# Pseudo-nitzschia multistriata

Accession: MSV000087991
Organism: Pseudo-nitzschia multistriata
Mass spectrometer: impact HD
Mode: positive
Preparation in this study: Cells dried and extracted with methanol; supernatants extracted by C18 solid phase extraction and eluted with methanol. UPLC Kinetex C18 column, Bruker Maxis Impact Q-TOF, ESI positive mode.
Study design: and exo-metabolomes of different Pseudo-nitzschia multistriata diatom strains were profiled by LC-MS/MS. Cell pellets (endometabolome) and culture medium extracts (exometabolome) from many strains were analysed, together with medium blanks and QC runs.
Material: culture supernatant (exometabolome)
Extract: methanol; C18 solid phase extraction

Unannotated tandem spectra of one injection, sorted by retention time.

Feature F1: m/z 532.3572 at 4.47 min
88.0669 / 0.049,
89.0155 / 0.122,
133.0496 / 0.168,
144.0428 / 0.042,
177.0821 / 0.096,
221.1125 / 0.049,
283.1551 / 0.038,
377.2001 / 0.041,
385.2811 / 0.135,
488.2278 / 0.072,
489.2202 / 0.038,
529.4031 / 0.385,
530.4024 / 0.197,
532.3552 / 1.000

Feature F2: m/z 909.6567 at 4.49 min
89.0158 / 0.009,
133.0506 / 0.013,
177.0836 / 0.006,
385.2825 / 0.110,
386.2857 / 0.027,
465.2435 / 0.008,
905.7041 / 0.006,
906.7061 / 0.008,
909.6564 / 1.000

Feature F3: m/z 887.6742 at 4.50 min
85.0562 / 0.086,
86.9993 / 0.087,
89.0156 / 0.551,
97.0590 / 0.051,
111.0772 / 0.053,
117.0526 / 0.133,
131.0342 / 0.076,
133.0502 / 1.000,
134.0536 / 0.074,
175.0668 / 0.067,
177.0831 / 0.489,
221.1145 / 0.114,
341.3286 / 0.108,
385.3584 / 0.056

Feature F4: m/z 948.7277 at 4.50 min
85.0562 / 0.091,
89.0154 / 0.474,
117.0524 / 0.120,
131.0336 / 0.107,
133.0500 / 1.000,
161.0856 / 0.107,
175.0674 / 0.087,
177.0831 / 0.559,
221.1141 / 0.087,
341.3294 / 0.150,
385.2854 / 0.138,
487.2266 / 0.379,
931.7013 / 0.097,
948.7280 / 0.338

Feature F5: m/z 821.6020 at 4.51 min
89.0156 / 0.005,
133.0503 / 0.007,
818.6550 / 0.005,
821.6023 / 1.000

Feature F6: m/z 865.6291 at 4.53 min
133.0517 / 0.011,
177.0828 / 0.006,
385.2848 / 0.008,
422.3331 / 0.005,
865.6294 / 1.000

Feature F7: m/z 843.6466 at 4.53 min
85.0568 / 0.127,
86.9992 / 0.114,
89.0157 / 0.546,
97.0584 / 0.073,
111.0784 / 0.075,
117.0525 / 0.145,
133.0500 / 1.000,
134.0538 / 0.068,
161.0867 / 0.066,
177.0840 / 0.469,
253.2691 / 0.076,
341.3294 / 0.074,
385.2823 / 0.174,
840.5740 / 0.081

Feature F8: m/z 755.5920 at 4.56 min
85.0565 / 0.082,
86.9997 / 0.051,
89.0157 / 0.578,
90.0184 / 0.045,
97.0583 / 0.045,
117.0525 / 0.068,
133.0503 / 1.000,
134.0549 / 0.070,
175.0658 / 0.061,
177.0829 / 0.443,
178.0863 / 0.038,
221.1156 / 0.077,
341.3291 / 0.051,
752.5286 / 0.055

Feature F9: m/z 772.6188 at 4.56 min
85.0567 / 0.080,
89.0156 / 0.547,
111.0772 / 0.070,
117.0530 / 0.077,
127.1109 / 0.059,
131.0345 / 0.066,
133.0506 / 1.000,
177.0828 / 0.542,
183.1824 / 0.065,
221.1150 / 0.093,
297.2966 / 0.058,
341.3297 / 0.120,
755.5901 / 0.090,
772.6174 / 0.178

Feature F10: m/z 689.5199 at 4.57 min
689.5201 / 1.000,
689.8694 / 0.009

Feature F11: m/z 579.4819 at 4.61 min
71.0375 / 0.079,
85.0560 / 0.209,
89.0158 / 0.912,
97.0585 / 0.052,
99.0746 / 0.046,
107.0298 / 0.059,
111.0767 / 0.052,
117.0521 / 0.049,
127.1121 / 0.040,
133.0501 / 1.000,
134.0536 / 0.053,
177.0832 / 0.324,
239.1270 / 0.044,
327.1882 / 0.057

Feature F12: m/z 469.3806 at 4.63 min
88.0317 / 0.007,
106.0457 / 0.010,
226.1931 / 0.029,
227.1777 / 0.036,
228.1814 / 0.006,
270.2241 / 0.229,
271.2273 / 0.040,
288.2359 / 0.012,
385.2824 / 0.033,
386.2856 / 0.059,
387.2881 / 0.020,
469.3806 / 1.000

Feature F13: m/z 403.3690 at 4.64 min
71.0370 / 0.162,
83.0409 / 0.032,
85.0563 / 0.266,
89.0155 / 1.000,
90.0192 / 0.070,
97.0593 / 0.035,
107.0293 / 0.090,
111.0775 / 0.025,
133.0507 / 0.194,
151.0633 / 0.284,
152.0670 / 0.033

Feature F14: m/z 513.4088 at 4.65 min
429.3108 / 0.155,
430.3145 / 0.408,
431.3169 / 0.110,
432.3204 / 0.015,
513.4085 / 1.000

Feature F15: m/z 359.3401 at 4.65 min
71.0369 / 0.182,
79.0072 / 0.043,
83.0399 / 0.037,
85.0570 / 0.484,
87.0001 / 0.034,
89.0156 / 1.000,
90.0187 / 0.052,
99.0749 / 0.075,
107.0291 / 0.642,
113.0901 / 0.035,
123.0445 / 0.055,
133.0524 / 0.040,
185.0846 / 0.067,
195.0954 / 0.048

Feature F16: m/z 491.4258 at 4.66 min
71.0377 / 0.068,
85.0556 / 0.194,
89.0155 / 1.000,
90.0196 / 0.094,
133.0498 / 0.837,
134.0530 / 0.191,
177.0837 / 0.205,
195.0953 / 0.078,
239.1257 / 0.186,
240.1324 / 0.079,
408.3329 / 0.086,
413.3356 / 0.083,
488.2312 / 0.175,
489.2264 / 0.132

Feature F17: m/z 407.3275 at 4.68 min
71.0370 / 0.085,
85.0563 / 0.161,
89.0155 / 1.000,
90.0205 / 0.045,
97.0595 / 0.040,
107.0295 / 0.031,
133.0501 / 0.604,
134.0533 / 0.045,
151.0641 / 0.086,
169.1625 / 0.035,
177.0822 / 0.114,
195.0939 / 0.037,
239.1277 / 0.117,
336.2149 / 0.030

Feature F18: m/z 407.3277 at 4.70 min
71.0372 / 0.116,
85.0561 / 0.182,
89.0157 / 1.000,
90.0210 / 0.034,
107.0297 / 0.050,
123.0435 / 0.046,
124.0511 / 0.042,
133.0504 / 0.626,
151.0645 / 0.074,
177.0818 / 0.100,
226.0993 / 0.080,
239.1277 / 0.040,
284.2800 / 0.076,
298.2022 / 0.087

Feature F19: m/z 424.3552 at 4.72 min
85.0554 / 0.106,
89.0161 / 0.436,
107.0431 / 0.058,
123.0435 / 0.054,
124.0498 / 0.075,
133.0500 / 0.471,
151.0637 / 0.085,
169.1667 / 0.054,
177.0833 / 0.172,
210.1021 / 1.000,
211.1051 / 0.189,
212.1078 / 0.052,
239.1283 / 0.170,
310.1962 / 0.063

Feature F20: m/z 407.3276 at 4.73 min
71.0368 / 0.079,
85.0562 / 0.298,
89.0154 / 1.000,
90.0202 / 0.047,
107.0317 / 0.067,
117.0520 / 0.044,
124.0494 / 0.063,
133.0496 / 0.708,
169.1655 / 0.069,
177.0846 / 0.105,
195.0961 / 0.088,
239.1289 / 0.097,
298.2030 / 0.046,
407.3314 / 0.069

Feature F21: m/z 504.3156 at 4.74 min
85.0559 / 0.032,
89.0155 / 0.185,
133.0502 / 0.262,
151.0637 / 0.029,
169.1642 / 0.031,
177.0829 / 0.078,
195.0969 / 0.032,
213.1966 / 0.023,
239.1275 / 0.153,
257.2276 / 0.035,
407.3279 / 0.218,
408.3307 / 0.058,
429.3110 / 1.000

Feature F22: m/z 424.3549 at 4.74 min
71.0374 / 0.107,
85.0579 / 0.112,
89.0153 / 0.757,
124.0513 / 0.239,
133.0513 / 1.000,
134.0564 / 0.108,
151.0648 / 0.105,
169.1622 / 0.100,
210.1030 / 0.134,
239.1242 / 0.180,
240.1272 / 0.097,
407.3318 / 0.111,
422.2927 / 0.111,
424.3517 / 0.108

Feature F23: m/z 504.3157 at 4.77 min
85.0565 / 0.034,
89.0154 / 0.175,
133.0500 / 0.243,
134.0544 / 0.021,
151.0633 / 0.040,
169.1654 / 0.033,
177.0831 / 0.092,
195.0954 / 0.026,
213.1971 / 0.026,
239.1272 / 0.152,
257.2271 / 0.033,
407.3278 / 0.213,
408.3310 / 0.067,
429.3105 / 1.000

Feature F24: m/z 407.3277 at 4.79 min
71.0374 / 0.100,
85.0560 / 0.228,
86.9998 / 0.053,
89.0151 / 1.000,
97.0590 / 0.045,
107.0282 / 0.042,
123.0436 / 0.055,
133.0500 / 0.486,
177.0842 / 0.117,
239.1226 / 0.068,
294.1678 / 0.069,
296.1849 / 0.057,
336.2195 / 0.098,
350.2343 / 0.044

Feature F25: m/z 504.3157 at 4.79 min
85.0560 / 0.030,
89.0154 / 0.188,
133.0502 / 0.246,
151.0638 / 0.037,
169.1647 / 0.028,
177.0830 / 0.080,
195.0954 / 0.028,
239.1273 / 0.161,
257.2268 / 0.028,
407.3280 / 0.209,
408.3312 / 0.061,
429.3109 / 1.000

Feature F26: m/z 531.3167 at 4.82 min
71.0370 / 0.064,
85.0563 / 0.103,
89.0157 / 0.828,
124.9526 / 0.114,
133.0502 / 1.000,
134.0537 / 0.083,
169.1644 / 0.119,
177.0832 / 0.459,
213.1975 / 0.069,
239.1271 / 0.076,
257.2276 / 0.085,
283.1577 / 0.300,
411.3000 / 0.140,
451.3567 / 0.146

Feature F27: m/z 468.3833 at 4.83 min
71.0369 / 0.118,
85.0560 / 0.147,
89.0159 / 0.773,
133.0503 / 0.662,
169.1667 / 0.077,
177.0835 / 0.307,
227.1769 / 0.062,
239.1291 / 0.063,
270.2244 / 0.518,
283.1586 / 0.141,
385.2826 / 1.000,
386.2857 / 0.496,
387.2859 / 0.094,
451.3542 / 0.125

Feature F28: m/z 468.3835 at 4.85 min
71.0378 / 0.107,
85.0559 / 0.227,
89.0155 / 1.000,
133.0504 / 0.808,
134.0538 / 0.086,
169.1663 / 0.086,
177.0827 / 0.455,
213.1966 / 0.082,
270.2238 / 0.410,
283.1566 / 0.101,
385.2847 / 0.289,
386.2860 / 0.205,
387.2884 / 0.083,
451.3572 / 0.152

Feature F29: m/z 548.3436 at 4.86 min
89.0156 / 0.119,
133.0501 / 0.183,
169.1651 / 0.027,
177.0830 / 0.085,
239.1273 / 0.022,
257.2275 / 0.035,
283.1571 / 0.073,
451.3566 / 0.139,
452.3600 / 0.042,
473.3391 / 1.000

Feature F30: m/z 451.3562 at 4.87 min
71.0376 / 0.072,
85.0565 / 0.127,
87.0006 / 0.039,
89.0156 / 1.000,
90.0190 / 0.064,
99.0738 / 0.036,
107.0304 / 0.056,
117.0524 / 0.036,
133.0502 / 0.427,
134.0559 / 0.038,
169.1647 / 0.046,
177.0833 / 0.136,
239.1255 / 0.037,
283.1607 / 0.039
